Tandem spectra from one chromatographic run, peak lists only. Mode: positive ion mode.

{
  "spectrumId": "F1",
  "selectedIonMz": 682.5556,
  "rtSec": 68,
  "ms2": [[210.082, 1000], [211.130, 157], [228.105, 286], [454.884, 29], [455.253, 137], [473.177, 56], [519.051, 38], [555.244, 281], [556.212, 36], [556.508, 40], [574.678, 30], [592.723, 31], [594.273, 30], [616.985, 29], [617.654, 26], [618.878, 47], [619.926, 50], [624.306, 28], [634.616, 47], [635.922, 39], [645.840, 38], [646.088, 26], [649.141, 72], [654.329, 83], [662.790, 58], [664.361, 37], [664.908, 35], [665.291, 38]]
}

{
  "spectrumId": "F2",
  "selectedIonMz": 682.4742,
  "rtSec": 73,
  "ms2": [[200.116, 106], [210.146, 1000], [211.163, 96], [228.096, 493], [229.069, 54], [246.205, 36], [328.094, 49], [417.303, 41], [428.319, 38], [429.266, 36], [455.245, 191], [487.002, 51], [519.150, 45], [555.272, 269], [556.303, 45], [569.301, 71], [570.423, 38], [614.250, 70], [618.016, 48], [636.742, 60], [641.990, 38], [642.246, 40], [645.547, 38], [646.632, 51], [650.699, 50], [654.344, 130], [662.551, 42], [662.985, 102]]
}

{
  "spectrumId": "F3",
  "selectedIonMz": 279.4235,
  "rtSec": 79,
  "ms2": [[121.065, 148], [131.063, 91], [135.089, 130], [145.142, 99], [147.115, 87], [149.124, 141], [157.059, 329], [159.176, 83], [163.108, 132], [165.026, 88], [169.964, 273], [171.087, 549], [173.041, 152], [177.165, 91], [179.184, 163], [181.115, 99], [190.937, 165], [195.095, 169], [208.097, 388], [208.963, 129], [233.019, 113], [233.275, 90], [235.178, 130], [242.053, 122], [243.043, 421], [261.168, 368], [262.072, 95], [264.071, 1000]]
}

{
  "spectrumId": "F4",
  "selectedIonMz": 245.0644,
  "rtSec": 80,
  "ms2": [[107.095, 74], [120.067, 662], [123.147, 35], [144.162, 122], [161.109, 91], [164.866, 57], [169.012, 36], [171.178, 37], [172.952, 60], [183.097, 75], [185.803, 39], [186.174, 1000], [186.994, 109], [191.053, 53], [196.772, 46], [196.980, 38], [197.198, 39], [197.928, 35], [200.033, 59], [201.092, 59], [209.071, 104], [215.055, 181], [217.077, 799], [225.053, 166], [225.881, 46], [226.163, 55], [227.092, 89], [228.028, 69]]
}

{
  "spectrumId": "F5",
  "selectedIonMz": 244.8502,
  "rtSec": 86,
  "ms2": [[118.959, 82], [120.068, 777], [144.054, 79], [152.021, 43], [161.099, 87], [170.890, 43], [172.084, 72], [172.932, 122], [178.084, 42], [183.022, 78], [186.196, 1000], [187.050, 113], [197.137, 108], [199.967, 54], [201.142, 51], [201.929, 38], [203.052, 60], [209.112, 127], [215.047, 87], [215.214, 68], [217.063, 601], [225.033, 66], [225.933, 38], [226.078, 49], [227.072, 211], [228.998, 57], [235.179, 37], [241.735, 51]]
}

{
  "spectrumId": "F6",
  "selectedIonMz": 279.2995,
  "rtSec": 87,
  "ms2": [[109.096, 116], [121.116, 285], [135.084, 384], [147.092, 136], [149.100, 307], [157.055, 538], [159.104, 127], [163.026, 182], [165.072, 161], [167.053, 151], [170.012, 127], [170.948, 125], [177.048, 190], [181.047, 120], [191.085, 154], [208.104, 646], [214.959, 194], [217.156, 179], [218.959, 132], [234.015, 124], [243.119, 116], [245.044, 228], [245.930, 175], [258.962, 116], [260.008, 116], [261.208, 235], [263.111, 121], [264.018, 1000]]
}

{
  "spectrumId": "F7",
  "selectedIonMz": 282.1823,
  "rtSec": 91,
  "ms2": [[109.097, 56], [111.128, 91], [114.051, 92], [121.103, 115], [123.126, 72], [125.000, 70], [128.099, 53], [135.131, 151], [137.139, 90], [139.150, 75], [149.116, 176], [158.021, 50], [163.128, 147], [170.134, 63], [171.124, 47], [177.203, 127], [181.089, 82], [191.198, 68], [195.104, 50], [226.158, 55], [245.152, 295], [247.202, 1000], [247.964, 59], [248.194, 136], [263.201, 198], [264.055, 102], [265.220, 936], [266.176, 84]]
}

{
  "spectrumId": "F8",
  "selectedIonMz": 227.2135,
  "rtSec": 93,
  "ms2": [[112.951, 46], [151.110, 40], [153.019, 27], [164.868, 28], [165.078, 61], [166.968, 208], [179.070, 27], [182.115, 35], [183.038, 1000], [191.239, 43], [193.991, 60], [197.022, 42], [207.068, 43], [209.026, 144]]
}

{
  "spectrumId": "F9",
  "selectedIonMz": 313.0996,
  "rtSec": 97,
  "ms2": [[122.116, 238], [125.105, 586], [131.097, 339], [133.084, 255], [135.032, 544], [137.050, 234], [151.071, 553], [167.063, 1000], [178.022, 243], [185.000, 234], [219.109, 309], [239.203, 324], [250.907, 281], [252.953, 300], [253.895, 369], [254.972, 325], [257.257, 733], [265.959, 372], [270.925, 239], [277.116, 259], [281.017, 386], [288.866, 313], [291.174, 278], [293.954, 236], [294.293, 249], [295.094, 983], [296.957, 231], [310.803, 438]]
}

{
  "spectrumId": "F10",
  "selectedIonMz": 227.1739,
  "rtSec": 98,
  "ms2": [[121.052, 26], [123.119, 69], [135.178, 25], [136.959, 47], [138.079, 21], [149.991, 58], [162.961, 38], [165.990, 21], [167.071, 101], [168.053, 50], [182.178, 41], [183.021, 1000], [183.999, 70], [189.141, 111], [192.804, 58], [194.991, 29], [199.054, 20], [201.935, 34], [207.012, 96], [208.079, 40], [209.193, 128], [209.923, 90], [212.118, 46]]
}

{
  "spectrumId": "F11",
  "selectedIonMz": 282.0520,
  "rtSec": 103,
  "ms2": [[101.091, 34], [107.074, 49], [121.059, 140], [123.158, 116], [125.139, 60], [135.103, 184], [137.060, 47], [138.975, 47], [149.084, 141], [151.151, 107], [157.165, 72], [163.099, 136], [165.213, 104], [171.147, 35], [177.142, 100], [191.123, 96], [210.065, 33], [221.086, 49], [229.088, 47], [233.053, 58], [245.174, 41], [247.236, 1000], [248.181, 107], [255.897, 35], [261.986, 88], [263.160, 269], [265.195, 697], [266.115, 37]]
}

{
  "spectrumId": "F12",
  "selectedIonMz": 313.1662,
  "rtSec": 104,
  "ms2": [[100.994, 281], [109.107, 701], [110.141, 275], [123.091, 457], [131.071, 279], [133.170, 248], [149.071, 401], [159.151, 317], [165.170, 408], [167.059, 657], [176.935, 268], [179.116, 246], [197.022, 289], [209.051, 329], [212.865, 286], [219.200, 288], [237.147, 685], [247.975, 408], [257.228, 651], [267.047, 454], [293.029, 1000], [293.186, 435], [294.019, 309], [294.924, 415], [295.175, 371], [296.079, 593], [297.095, 350], [297.276, 310]]
}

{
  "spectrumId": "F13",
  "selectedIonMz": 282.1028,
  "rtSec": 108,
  "ms2": [[107.040, 55], [109.111, 178], [111.107, 145], [121.076, 107], [128.017, 52], [135.136, 96], [137.108, 95], [139.064, 109], [149.075, 234], [151.140, 60], [163.112, 246], [167.192, 53], [170.145, 64], [177.155, 95], [184.140, 64], [191.083, 98], [208.168, 56], [210.007, 75], [237.021, 87], [240.233, 90], [245.298, 138], [247.217, 1000], [248.195, 135], [261.988, 58], [263.190, 211], [263.993, 52], [265.192, 952], [266.228, 132]]
}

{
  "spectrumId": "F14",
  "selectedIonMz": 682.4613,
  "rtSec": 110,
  "ms2": [[200.165, 74], [210.121, 1000], [211.136, 95], [228.164, 335], [346.178, 61], [382.337, 72], [428.231, 54], [449.053, 79], [455.231, 322], [456.166, 93], [522.117, 57], [550.868, 55], [555.244, 263], [569.341, 124], [570.243, 62], [607.555, 51], [621.612, 62], [635.970, 59], [636.248, 67], [638.146, 50], [639.834, 78], [645.816, 51], [646.884, 78], [654.257, 129], [655.943, 59], [663.143, 92], [664.203, 51], [664.383, 96]]
}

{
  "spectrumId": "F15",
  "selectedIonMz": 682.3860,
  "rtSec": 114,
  "ms2": [[210.109, 1000], [228.083, 289], [455.197, 381], [456.702, 68], [504.398, 92], [520.844, 57], [542.803, 56], [555.285, 429], [556.262, 123], [569.220, 72], [572.741, 135], [603.202, 70], [617.668, 101], [618.017, 57], [620.204, 66], [621.823, 179], [623.396, 58], [624.383, 110], [635.841, 65], [637.725, 135], [644.709, 78], [644.928, 128], [645.662, 56], [646.222, 59], [653.771, 95], [654.411, 72], [657.556, 90], [664.452, 113]]
}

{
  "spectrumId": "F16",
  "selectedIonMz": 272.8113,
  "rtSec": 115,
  "ms2": [[130.148, 45], [143.015, 167], [144.076, 1000], [145.030, 30], [159.178, 33], [161.055, 25], [177.022, 20], [226.963, 47], [231.054, 25], [245.081, 40], [249.923, 37], [253.167, 87], [253.977, 23], [255.147, 274], [256.077, 160]]
}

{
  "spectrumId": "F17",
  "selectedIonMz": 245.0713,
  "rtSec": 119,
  "ms2": [[100.115, 47], [102.084, 63], [120.116, 1000], [144.030, 56], [161.084, 49], [163.151, 38], [167.000, 36], [172.211, 51], [186.123, 651], [189.126, 71], [197.047, 56], [199.070, 41], [200.000, 53], [201.195, 31], [207.077, 57], [210.930, 47], [214.989, 87], [215.247, 48], [215.931, 34], [216.170, 44], [217.032, 774], [224.983, 92], [225.205, 42], [225.928, 36], [226.153, 53], [227.150, 33], [228.143, 32], [235.834, 43]]
}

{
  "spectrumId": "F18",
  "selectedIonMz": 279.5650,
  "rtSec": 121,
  "ms2": [[109.033, 240], [121.065, 211], [135.048, 189], [149.046, 88], [157.060, 871], [158.068, 130], [170.068, 224], [171.088, 459], [172.062, 114], [174.093, 112], [176.999, 85], [181.144, 231], [185.146, 83], [194.115, 89], [207.066, 102], [208.026, 243], [209.087, 153], [213.984, 83], [215.017, 106], [219.068, 123], [229.897, 125], [243.245, 365], [245.202, 207], [260.027, 172], [261.072, 385], [261.975, 170], [263.087, 222], [264.025, 1000]]
}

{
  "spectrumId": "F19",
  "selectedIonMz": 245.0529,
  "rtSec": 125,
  "ms2": [[106.147, 43], [120.081, 1000], [126.022, 60], [143.974, 195], [144.834, 78], [158.176, 77], [161.209, 88], [162.960, 41], [169.052, 56], [172.100, 108], [173.122, 39], [175.053, 52], [186.194, 599], [189.110, 51], [199.130, 153], [201.139, 108], [208.088, 36], [209.092, 119], [211.923, 66], [212.991, 45], [214.933, 52], [215.169, 108], [217.082, 568], [225.080, 356], [225.989, 79], [227.192, 206], [235.960, 47], [242.989, 115]]
}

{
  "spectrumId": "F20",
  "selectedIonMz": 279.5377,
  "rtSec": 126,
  "ms2": [[105.058, 65], [109.084, 110], [135.024, 68], [137.090, 161], [151.027, 109], [157.078, 387], [162.056, 66], [167.031, 74], [170.078, 195], [171.140, 160], [176.927, 88], [181.084, 119], [182.125, 90], [191.053, 135], [201.842, 91], [204.970, 89], [208.075, 367], [223.147, 88], [234.047, 156], [245.179, 199], [250.132, 65], [257.276, 70], [260.141, 85], [261.112, 288], [262.051, 333], [263.127, 222], [264.047, 1000], [265.025, 171]]
}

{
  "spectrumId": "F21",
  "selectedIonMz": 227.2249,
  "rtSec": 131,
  "ms2": [[113.042, 28], [140.959, 53], [151.076, 23], [165.899, 52], [167.029, 147], [179.084, 31], [181.116, 26], [183.006, 1000], [183.991, 41], [184.990, 58], [186.866, 123], [195.006, 93], [207.080, 181], [208.076, 29], [209.088, 171], [210.865, 28]]
}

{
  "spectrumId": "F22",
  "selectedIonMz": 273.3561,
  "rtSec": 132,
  "ms2": [[135.116, 24], [143.035, 124], [144.045, 1000], [145.039, 137], [187.088, 27], [213.076, 21], [227.857, 28], [228.241, 33], [229.034, 35], [245.292, 23], [255.111, 298], [256.087, 280], [256.909, 40], [257.134, 37]]
}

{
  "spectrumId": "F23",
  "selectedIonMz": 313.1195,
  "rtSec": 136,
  "ms2": [[101.024, 155], [109.114, 398], [123.120, 275], [149.077, 331], [167.213, 158], [177.106, 259], [189.094, 225], [190.854, 232], [213.084, 162], [219.123, 524], [237.139, 376], [239.147, 152], [250.917, 232], [253.065, 320], [254.024, 382], [255.148, 162], [257.164, 1000], [265.959, 155], [266.877, 288], [276.935, 324], [279.202, 314], [283.053, 209], [284.021, 206], [293.127, 569], [294.007, 386], [294.254, 415], [296.076, 392], [303.243, 253]]
}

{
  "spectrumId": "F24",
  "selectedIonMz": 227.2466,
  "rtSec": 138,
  "ms2": [[123.133, 62], [139.178, 21], [143.056, 49], [151.116, 31], [158.959, 33], [165.138, 67], [167.050, 160], [180.144, 33], [181.084, 45], [182.022, 43], [183.036, 1000], [184.009, 92], [185.927, 25], [197.037, 25], [202.834, 26], [207.037, 122], [209.039, 196], [223.898, 65]]
}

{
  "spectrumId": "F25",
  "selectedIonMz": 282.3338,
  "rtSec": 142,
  "ms2": [[107.080, 80], [111.085, 62], [121.091, 110], [125.134, 73], [128.133, 67], [135.046, 180], [139.155, 112], [149.120, 259], [151.123, 90], [163.140, 239], [165.041, 92], [177.165, 176], [184.150, 65], [191.056, 54], [193.102, 64], [207.181, 59], [209.068, 67], [209.904, 55], [221.070, 65], [226.148, 74], [245.119, 233], [247.181, 1000], [248.178, 88], [262.047, 95], [263.092, 214], [264.203, 78], [265.204, 994], [266.154, 172]]
}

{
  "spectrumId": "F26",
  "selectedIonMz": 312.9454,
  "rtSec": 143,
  "ms2": [[103.108, 547], [105.022, 197], [107.000, 150], [116.142, 294], [116.926, 171], [122.047, 149], [123.115, 274], [133.047, 245], [145.081, 368], [150.996, 384], [152.147, 215], [177.004, 286], [186.990, 163], [191.081, 235], [206.960, 171], [219.054, 210], [220.869, 157], [223.115, 589], [237.180, 287], [239.232, 183], [242.930, 192], [254.772, 193], [257.209, 333], [263.116, 231], [267.094, 300], [279.086, 164], [293.108, 599], [295.130, 1000]]
}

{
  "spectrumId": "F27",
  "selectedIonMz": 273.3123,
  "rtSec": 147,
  "ms2": [[143.065, 171], [144.047, 1000], [145.023, 100], [148.991, 23], [171.949, 21], [179.209, 22], [228.055, 39], [228.967, 33], [241.026, 21], [245.075, 55], [252.966, 27], [255.106, 201], [256.081, 359], [257.103, 77]]
}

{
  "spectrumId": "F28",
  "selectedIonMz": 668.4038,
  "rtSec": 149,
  "ms2": [[196.039, 392], [210.158, 1000], [214.074, 430], [228.129, 343], [353.057, 256], [471.053, 302], [536.022, 256], [541.087, 232], [541.332, 242], [551.806, 229], [555.371, 546], [572.773, 266], [577.115, 270], [603.847, 397], [604.734, 521], [620.697, 302], [621.977, 250], [624.928, 307], [630.617, 266], [632.184, 257], [638.186, 229], [639.960, 356], [640.309, 238], [644.397, 320], [650.030, 447], [651.505, 359], [652.222, 358], [666.711, 347]]
}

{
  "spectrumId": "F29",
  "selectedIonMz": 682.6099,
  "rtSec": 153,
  "ms2": [[200.120, 85], [210.126, 1000], [211.147, 119], [228.114, 258], [329.834, 63], [439.303, 70], [455.259, 171], [473.275, 138], [484.928, 72], [555.278, 91], [556.454, 132], [569.312, 153], [573.241, 66], [606.201, 87], [618.037, 68], [618.721, 121], [624.444, 107], [630.233, 69], [634.770, 172], [635.827, 103], [639.840, 74], [646.796, 107], [653.417, 82], [654.501, 87], [658.053, 123], [663.196, 65], [664.545, 74], [673.242, 100]]
}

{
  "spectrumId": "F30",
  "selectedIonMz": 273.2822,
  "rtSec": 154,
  "ms2": [[103.064, 24], [130.053, 23], [143.003, 179], [144.072, 1000], [145.001, 68], [145.161, 39], [159.068, 23], [160.975, 37], [183.959, 21], [186.935, 26], [189.094, 25], [228.027, 51], [245.128, 63], [253.062, 46], [254.245, 27], [255.154, 365], [256.092, 387], [257.006, 60]]
}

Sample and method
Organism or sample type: Fungi
MS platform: amaZon X
Preparation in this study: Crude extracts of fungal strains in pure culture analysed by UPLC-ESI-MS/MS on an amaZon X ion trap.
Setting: root endosphere isolate
Method: UPLC-ESI-MS/MS, amaZon X
Material: crude extract of pure fungal culture
Data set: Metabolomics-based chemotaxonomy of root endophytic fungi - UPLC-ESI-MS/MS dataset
